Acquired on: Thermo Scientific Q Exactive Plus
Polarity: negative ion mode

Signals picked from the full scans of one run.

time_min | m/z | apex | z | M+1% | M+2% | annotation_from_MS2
0.13 | 89.0244 | 1.3e6 | - | - | - |
0.50 | 89.0244 | 1.1e6 | - | - | - |
0.57 | 89.0245 | 1.1e6 | - | - | - |
0.64 | 159.9792 | 5.4e6 | 1 | 18 | 5 |
0.64 | 289.9491 | 1.9e6 | 1 | 26 | 29 |
0.65 | 388.9364 | 8.1e6 | 1 | 29 | 13 |
0.65 | 500.9196 | 7.1e6 | - | - | - |
0.65 | 130.9836 | 4.9e6 | 1 | 2 | 14 |
0.65 | 502.9176 | 4.4e6 | 1 | 42 | 23 |
0.65 | 501.9208 | 4.2e6 | - | - | - |
0.65 | 472.9246 | 2.1e6 | - | - | - |
0.65 | 616.8984 | 1.5e6 | 1 | 47 | 25 |
0.65 | 614.8996 | 1.5e6 | - | - | - |
0.65 | 473.9257 | 1.3e6 | - | - | - |
0.65 | 474.9222 | 1.2e6 | 1 | 42 | 20 |
0.65 | 615.9008 | 1.1e6 | - | - | - |
0.67 | 272.9589 | 7.5e7 | 1 | 29 | 26 |
0.67 | 158.9785 | 6.0e7 | 1 | 2 | 14 |
0.67 | 386.9392 | 2.1e7 | - | - | - |
0.67 | 288.9364 | 1.5e7 | 1 | 13 | 13 |
0.67 | 174.9560 | 1.3e7 | 1 | 3 | 1 |
0.67 | 402.9166 | 1.2e7 | 1 | 32 | 25 |
0.67 | 387.9404 | 9.2e6 | - | - | - |
0.67 | 516.8970 | 6.1e6 | 1 | 48 | 48 |
0.67 | 114.9886 | 4.9e6 | 1 | 2 | 15 |
0.67 | 244.9639 | 2.9e6 | 1 | 23 | 23 |
0.67 | 532.8747 | 1.7e6 | 1 | 34 | 26 |
0.67 | 418.8942 | 1.5e6 | 1 | 19 | 15 |
0.67 | 276.9538 | 1.4e6 | - | - | - |
0.67 | 304.9142 | 1.1e6 | - | - | - |
0.67 | 630.8771 | 1.1e6 | - | - | - |
0.69 | 307.1512 | 1.5e6 | - | - | - | C12H23N2O7-
0.71 | 145.0983 | 6.2e6 | 1 | 6 | - |
0.71 | 213.0859 | 4.1e6 | - | - | - |
0.71 | 226.9662 | 2.9e6 | - | - | - |
0.72 | 154.0623 | 1.0e7 | 1 | 6 | - |
0.72 | 173.1045 | 6.7e6 | 1 | 6 | - | C6H14N4O2 [M-H]-
0.72 | 96.9601 | 6.3e6 | - | - | - |
0.72 | 229.0597 | 4.0e6 | - | - | - |
0.72 | 242.9398 | 2.3e6 | - | - | - |
0.72 | 222.0498 | 2.2e6 | - | - | - |
0.72 | 241.0922 | 1.5e6 | - | - | - |
0.73 | 112.9856 | 2.7e7 | - | - | - |
0.73 | 130.9577 | 3.8e6 | - | - | - |
0.75 | 104.0354 | 1.1e7 | - | - | - |
0.75 | 215.0083 | 1.1e6 | - | - | - |
0.76 | 145.0619 | 4.2e7 | 1 | 5 | - |
0.76 | 131.0463 | 5.8e6 | - | - | - |
0.76 | 127.0514 | 2.1e6 | - | - | - |
0.76 | 218.9945 | 1.7e6 | - | - | - |
0.76 | 114.0197 | 1.1e6 | - | - | - |
0.77 | 124.0073 | 1.6e8 | 1 | 2 | 4 |
0.77 | 132.0302 | 1.1e8 | 1 | 4 | - | C4H6NO4-
0.77 | 174.0885 | 2.2e7 | 1 | 7 | - |
0.77 | 131.0826 | 1.6e7 | 1 | 5 | - |
0.77 | 88.0404 | 1.0e7 | - | - | - |
0.77 | 197.9400 | 7.6e6 | - | - | - |
0.77 | 249.0222 | 6.7e6 | - | - | - |
0.77 | 108.9019 | 4.2e6 | - | - | - |
0.77 | 210.0653 | 3.7e6 | - | - | - |
0.77 | 219.9784 | 3.6e6 | - | - | - |
0.77 | 199.9372 | 3.1e6 | - | - | - |
0.77 | 309.0164 | 2.9e6 | - | - | - |
0.77 | 181.9661 | 2.7e6 | - | - | - |
0.77 | 110.8989 | 2.5e6 | - | - | - |
0.77 | 286.0603 | 1.7e6 | - | - | - |
0.77 | 221.9754 | 1.6e6 | - | - | - |
0.77 | 167.0132 | 1.6e6 | - | - | - |
0.77 | 312.0938 | 1.6e6 | - | - | - |
0.77 | 176.0565 | 1.5e6 | - | - | - |
0.77 | 115.0037 | 1.4e6 | - | - | - |
0.77 | 92.9280 | 1.2e6 | - | - | - |
0.77 | 248.0212 | 1.1e6 | - | - | - |
0.78 | 215.0329 | 4.3e8 | 1 | 7 | 33 |
0.78 | 146.0459 | 2.0e8 | 1 | 5 | 1 | C5H8NO4-
0.78 | 124.9914 | 5.0e7 | 1 | 2 | 4 |
0.78 | 225.0617 | 4.9e7 | 1 | 7 | - |
0.78 | 377.0856 | 2.1e7 | 1 | 11 | 30 |
0.78 | 128.0354 | 1.6e7 | 1 | 5 | - |
0.78 | 102.0560 | 1.5e7 | 1 | 3 | - |
0.78 | 304.0709 | 9.6e6 | 1 | 8 | - |
0.78 | 291.0488 | 8.1e6 | 1 | 9 | - | C7H16O10P-
0.78 | 326.1094 | 6.1e6 | - | - | - |
0.78 | 155.0020 | 5.7e6 | - | - | - |
0.78 | 488.1623 | 5.1e6 | 1 | 17 | - |
0.78 | 466.1236 | 5.1e6 | 1 | 13 | - |
0.78 | 317.0644 | 3.8e6 | 1 | 10 | 25 |
0.78 | 539.1385 | 3.6e6 | 1 | 22 | 30 |
0.78 | 245.0435 | 3.2e6 | - | - | - |
0.78 | 175.0725 | 3.1e6 | - | - | - |
0.78 | 354.1519 | 2.7e6 | - | - | - |
0.78 | 331.0550 | 2.1e6 | - | - | - |
0.78 | 305.0551 | 1.9e6 | - | - | - |
0.78 | 233.0780 | 1.8e6 | - | - | - |
0.78 | 94.9808 | 1.6e6 | - | - | - |
0.78 | 118.9307 | 1.5e6 | - | - | - |
0.78 | 190.0722 | 1.5e6 | - | - | - |
0.78 | 204.0047 | 1.5e6 | - | - | - |
0.78 | 256.0498 | 1.5e6 | - | - | - |
0.78 | 299.1178 | 1.2e6 | - | - | - |
